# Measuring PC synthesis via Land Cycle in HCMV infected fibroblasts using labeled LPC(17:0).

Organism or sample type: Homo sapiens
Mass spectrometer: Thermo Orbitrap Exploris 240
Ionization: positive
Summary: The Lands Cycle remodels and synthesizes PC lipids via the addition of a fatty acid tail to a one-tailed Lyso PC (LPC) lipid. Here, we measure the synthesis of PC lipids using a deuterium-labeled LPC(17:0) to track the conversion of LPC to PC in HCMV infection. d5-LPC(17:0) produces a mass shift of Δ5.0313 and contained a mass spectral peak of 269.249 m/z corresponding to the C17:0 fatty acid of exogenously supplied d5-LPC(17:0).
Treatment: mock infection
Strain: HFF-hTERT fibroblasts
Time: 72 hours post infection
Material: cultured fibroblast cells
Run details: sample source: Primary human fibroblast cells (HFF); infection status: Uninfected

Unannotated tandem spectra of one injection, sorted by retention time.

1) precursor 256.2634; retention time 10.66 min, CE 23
mz,intensity
256.186,1
256.263,100

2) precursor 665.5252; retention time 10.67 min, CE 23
mz,intensity
202.089,13
351.983,7
370.034,8
552.332,9
553.333,14
607.566,100
608.397,9
609.395,16
626.365,8
629.551,41

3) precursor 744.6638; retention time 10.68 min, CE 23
mz,intensity
122.166,25
127.093,25
184.074,100
241.986,28
670.640,27

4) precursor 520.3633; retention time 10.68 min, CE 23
mz,intensity
57.020,80
97.026,82
126.952,76
156.193,91
217.041,100
264.269,87
370.977,76
453.435,93

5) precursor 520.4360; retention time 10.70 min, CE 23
mz,intensity
67.894,81
222.043,79
395.881,100
399.165,90
438.283,85
501.193,94

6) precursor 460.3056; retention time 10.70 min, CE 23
mz,intensity
66.948,89
121.838,100
168.915,78
373.062,78
397.100,85
411.769,96

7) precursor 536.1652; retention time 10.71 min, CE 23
mz,intensity
100.061,22
101.911,21
177.821,23
281.050,27
299.062,100
332.161,25
391.335,20
403.672,27
415.038,38
503.104,34

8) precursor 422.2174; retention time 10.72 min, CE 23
mz,intensity
70.056,89
208.190,79
347.842,84
405.221,100
409.484,89

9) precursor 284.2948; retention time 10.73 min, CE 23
mz,intensity
284.295,100

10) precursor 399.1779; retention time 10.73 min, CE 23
mz,intensity
116.107,1
134.118,2
380.352,1
381.356,1
399.178,100

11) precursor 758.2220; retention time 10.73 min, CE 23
mz,intensity
184.073,67
221.085,15
239.095,14
281.051,37
299.062,100
355.070,47
359.029,36
415.037,37
429.089,65
503.108,54

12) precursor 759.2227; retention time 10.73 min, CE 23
mz,intensity
184.073,100
281.051,21
299.062,73
300.062,35
360.029,20
415.037,23
416.036,26
429.089,34
430.089,30
504.107,40

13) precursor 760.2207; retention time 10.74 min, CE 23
mz,intensity
184.073,100
299.062,17
301.060,7
355.070,7
359.029,6
415.036,6
417.038,6
429.089,8
431.088,6
505.106,9

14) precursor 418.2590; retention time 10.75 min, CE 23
mz,intensity
88.027,96
110.094,87
154.979,90
180.082,84
252.911,100
316.885,87
336.064,93

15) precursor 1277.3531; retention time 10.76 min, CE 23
mz,intensity
221.084,72
225.042,40
239.095,41
299.062,65
355.070,100
356.070,48
357.068,37
359.029,30
429.089,58
430.091,33

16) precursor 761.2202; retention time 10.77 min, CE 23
mz,intensity
184.073,100
185.077,6
299.062,7
300.062,6
301.060,4
431.087,4

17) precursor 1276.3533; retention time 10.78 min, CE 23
mz,intensity
221.085,47
225.043,39
239.095,33
281.051,25
295.103,24
299.061,76
355.070,100
359.028,33
415.037,28
429.089,65

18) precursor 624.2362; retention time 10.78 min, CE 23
mz,intensity
202.066,100
471.133,60
591.289,61

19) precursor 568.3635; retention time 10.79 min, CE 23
mz,intensity
76.058,100
78.031,88
91.037,83
104.026,99
408.991,81

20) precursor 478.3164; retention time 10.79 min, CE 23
mz,intensity
59.336,100
102.749,78
116.646,89
149.216,76
152.381,72
191.306,69
213.090,74
218.315,83
243.348,76
354.636,79

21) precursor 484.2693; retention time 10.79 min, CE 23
mz,intensity
89.060,9
90.006,7
107.967,16
114.889,7
133.086,14
327.204,10
399.178,16
467.358,17
484.275,100

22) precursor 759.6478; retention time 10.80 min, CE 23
mz,intensity
184.073,14
281.051,5
299.062,14
300.062,8
355.069,5
415.037,5
429.088,7
430.089,7
504.109,6
759.647,100

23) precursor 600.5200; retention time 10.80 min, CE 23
mz,intensity
133.086,58
202.066,100
296.677,46
323.017,45
359.981,42
482.039,46
515.466,49
518.004,46

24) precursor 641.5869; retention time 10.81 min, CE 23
mz,intensity
100.131,5
121.932,5
135.081,5
147.044,39
162.151,5
165.055,100
220.899,5
246.833,5

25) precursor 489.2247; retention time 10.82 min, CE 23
mz,intensity
223.956,1
305.881,1
377.189,2
433.250,4
489.225,100

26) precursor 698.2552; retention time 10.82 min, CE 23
mz,intensity
102.128,100
223.882,18
239.094,31
295.103,39
369.123,37
397.332,24
425.361,30
464.095,18
509.458,33
537.488,60

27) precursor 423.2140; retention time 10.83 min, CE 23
mz,intensity
64.903,2
85.101,2
89.060,2
396.210,2
417.446,2
423.214,100

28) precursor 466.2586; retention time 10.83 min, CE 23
mz,intensity
55.009,51
113.151,50
146.831,54
154.102,45
202.066,100
217.139,47
254.721,46
257.036,47

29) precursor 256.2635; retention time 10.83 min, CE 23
mz,intensity
256.263,100

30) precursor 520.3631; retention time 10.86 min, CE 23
mz,intensity
175.924,99
179.947,100
491.826,94
